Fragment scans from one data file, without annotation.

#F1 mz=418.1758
peak_mz	Height (%)
366.170	100
367.173	26
368.176	5
